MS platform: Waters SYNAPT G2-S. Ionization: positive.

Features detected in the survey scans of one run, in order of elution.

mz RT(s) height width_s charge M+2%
664.449 39 1.4e3 29 - -
688.197 64 2.1e3 75 - -
721.503 72 2.8e5 13 1 10
663.451 72 2.0e5 13 1 9
701.406 72 7.4e4 13 1 16
607.388 72 2.3e4 13 1 -
439.201 72 2.0e4 13 - -
685.432 72 1.6e4 17 - -
327.077 72 5.6e3 13 - -
251.047 72 1.6e3 34 - -
430.241 76 1.0e4 21 - -
399.246 76 6.3e3 17 - -
371.103 76 3.3e3 29 - -
343.074 76 2.8e3 29 - -
133.064 76 2.5e3 21 - -
611.352 81 5.5e3 33 - -
523.301 81 4.4e3 22 - -
489.315 81 3.9e3 17 - -
445.291 81 3.1e3 25 - -
102.091 81 2.8e3 22 - -
533.342 81 2.8e3 22 - -
503.332 81 2.0e3 34 - -
605.398 81 1.7e3 21 - -
459.307 81 1.7e3 33 - -
512.414 81 1.7e3 21 - -
591.384 81 1.6e3 17 - -
699.403 84 5.4e3 21 - -
302.268 84 3.7e3 21 - -
655.377 84 2.9e3 13 - -
621.394 84 2.6e3 25 - -
577.368 84 2.2e3 25 - -
600.465 84 1.9e3 22 - -
679.437 84 1.6e3 29 - -
327.380 93 1.8e3 29 - -
272.294 96 4.3e3 16 - -
284.330 101 2.2e4 17 1 -
286.310 101 6.5e3 24 - -
258.279 105 3.4e4 17 1 -
240.232 110 6.4e4 17 1 -
230.248 110 5.3e4 17 1 -
381.250 110 4.8e4 17 1 -
226.180 110 4.0e4 17 1 -
209.153 110 2.8e4 17 1 -
365.155 110 1.6e4 12 - -
409.182 110 1.6e4 17 - -
409.281 110 1.5e4 21 - -
321.130 110 1.4e4 20 - -
453.207 110 1.3e4 25 - -
217.105 110 1.1e4 17 - -
277.104 110 1.0e4 12 - -
541.260 110 8.4e3 32 - -
233.078 110 5.9e3 20 - -
305.156 110 4.6e3 24 - -
439.192 110 4.3e3 12 - -
261.130 110 4.2e3 24 - -
297.216 110 3.5e3 32 - -
327.200 110 3.3e3 29 - -
349.181 110 3.1e3 25 - -
308.184 110 3.0e3 25 - -
472.351 110 2.7e3 25 1 -
476.304 110 2.2e3 21 - -
133.086 110 2.0e3 17 - -
202.179 110 1.9e3 13 - -
309.217 110 1.8e3 46 - -
152.107 110 1.7e3 29 - -
323.195 110 1.6e3 32 - -
177.112 110 1.5e3 20 - -
280.189 110 1.4e3 25 - -
395.167 110 1.4e3 29 - -
284.136 113 3.0e3 17 - -
750.558 113 2.5e3 17 - -
256.964 113 1.9e3 20 - -
309.214 113 1.4e3 34 - -
845.692 130 2.1e3 222 - -
402.355 142 1.6e3 41 - -
139.915 147 2.1e3 148 - -
750.560 150 2.3e3 42 1 18
817.660 171 1.8e3 49 - -
114.893 175 2.9e3 148 - -
705.129 175 2.4e3 78 - -
497.233 175 1.4e3 266 - -
610.181 179 1.0e4 180 - -
612.180 179 4.8e3 177 - -
722.513 199 1.6e3 20 - -
835.240 208 3.7e3 29 - -
536.163 208 3.5e3 172 - -
233.078 208 1.9e3 271 - -
611.182 224 6.2e3 175 - -
537.163 224 1.9e3 175 - -
706.129 233 1.6e3 131 - -
321.130 248 2.9e3 320 - -
226.180 265 4.5e3 232 - -
409.181 265 2.8e3 286 - -
277.104 273 2.5e3 271 - -
209.153 297 3.5e3 224 1 -
365.156 302 3.2e3 269 - -
375.346 318 2.9e3 33 1 -
762.221 330 1.5e3 24 - -
817.661 347 2.0e3 118 - -
613.226 354 4.5e3 29 1 50
276.157 354 1.7e3 33 2 -
270.217 354 1.6e3 12 - -
551.306 359 5.1e3 29 1 -
361.331 376 3.2e3 29 1 -
750.558 376 3.0e3 17 - -
841.663 379 1.7e3 307 - -
722.506 388 2.8e3 197 - -
360.171 388 2.5e3 106 1 -
222.169 408 1.7e3 81 - -
722.503 411 2.2e3 25 1 -
200.175 416 2.9e3 61 - -
230.186 416 1.5e3 81 - -
111.092 420 4.2e3 29 - -
817.665 420 2.9e3 66 - -
170.129 420 2.2e3 46 - -
284.136 425 5.7e3 46 - -
217.104 425 3.8e3 42 1 -
843.680 425 2.6e3 61 - -
845.695 425 2.2e3 160 1 -
829.661 425 2.2e3 69 - -
129.102 425 2.1e3 44 - -
803.647 425 1.9e3 74 - -
323.196 425 1.9e3 58 - -
437.312 425 1.7e3 148 1 -
360.167 425 1.5e3 49 - -
162.112 428 1.9e4 29 1 -
381.250 428 8.7e3 304 1 13
178.143 428 3.6e3 82 1 -
779.147 428 2.2e3 42 1 61
103.039 428 2.0e3 41 - -
199.131 428 1.4e3 37 - -
332.172 433 3.3e3 32 - -
226.143 433 2.9e3 41 - -
252.170 433 2.8e3 51 1 -
204.113 433 2.7e3 46 - -
831.678 433 2.7e3 58 1 -
375.217 433 2.2e3 29 1 -
789.633 433 1.7e3 46 - -
429.238 437 3.1e3 41 1 -
239.113 437 2.9e3 41 1 -
243.170 437 2.4e3 41 - -
465.343 437 1.8e3 62 - -
827.651 437 1.5e3 32 - -
837.233 437 1.4e3 46 - -
292.201 440 2.5e4 25 1 -
275.175 440 8.7e3 20 1 -
281.050 440 4.2e3 46 - -
314.182 440 3.6e3 29 - -
256.964 440 3.0e3 74 - -
156.042 440 2.9e3 58 - -
817.654 440 2.6e3 21 - -
266.196 440 1.8e3 25 - -
347.315 440 1.7e3 54 - -
150.112 440 1.6e3 46 - -
221.128 440 1.5e3 25 - -
787.596 440 1.4e3 46 - -
818.670 440 1.4e3 46 1 -
330.157 445 2.7e4 24 1 7
308.217 445 4.7e3 41 - -
204.102 445 4.1e3 20 - -
409.280 445 3.8e3 204 - -
298.186 445 3.5e3 46 - -
701.405 445 2.9e3 49 - -
845.686 445 2.3e3 37 1 -
457.270 445 2.3e3 41 1 -
271.201 445 2.0e3 46 - -
731.131 445 1.8e3 46 1 -
750.520 445 1.7e3 29 - -
844.682 445 1.6e3 49 - -
351.098 445 1.6e3 42 - -
357.248 449 4.6e4 29 1 3
832.237 449 2.6e4 46 1 67
246.181 449 1.3e4 41 1 -
355.069 449 7.2e3 46 1 21
194.154 449 6.0e3 41 - -
139.050 449 4.9e3 13 - -
429.087 449 3.6e3 46 1 -
224.128 449 3.2e3 46 - -
341.017 449 3.0e3 46 - -
121.039 449 2.6e3 34 - -
815.642 449 2.3e3 61 1 -
375.222 449 2.3e3 17 1 -
189.135 449 2.1e3 37 - -
841.661 449 2.1e3 51 - -
179.128 449 1.8e3 20 - -
322.212 449 1.7e3 54 - -
415.035 449 1.7e3 51 - -
125.112 449 1.6e3 25 - -
801.633 449 1.4e3 46 - -
176.128 453 3.5e3 29 - -
222.169 457 6.5e3 12 - -
104.107 457 2.5e3 12 - -
751.228 462 2.2e3 33 1 -
721.503 465 4.5e3 253 1 -
179.035 465 2.7e3 33 - -
272.197 469 1.5e3 45 - -
395.204 474 1.3e4 40 1 -
160.901 474 3.5e3 152 - -
256.964 477 2.7e3 41 - -
134.117 482 1.2e4 41 1 -
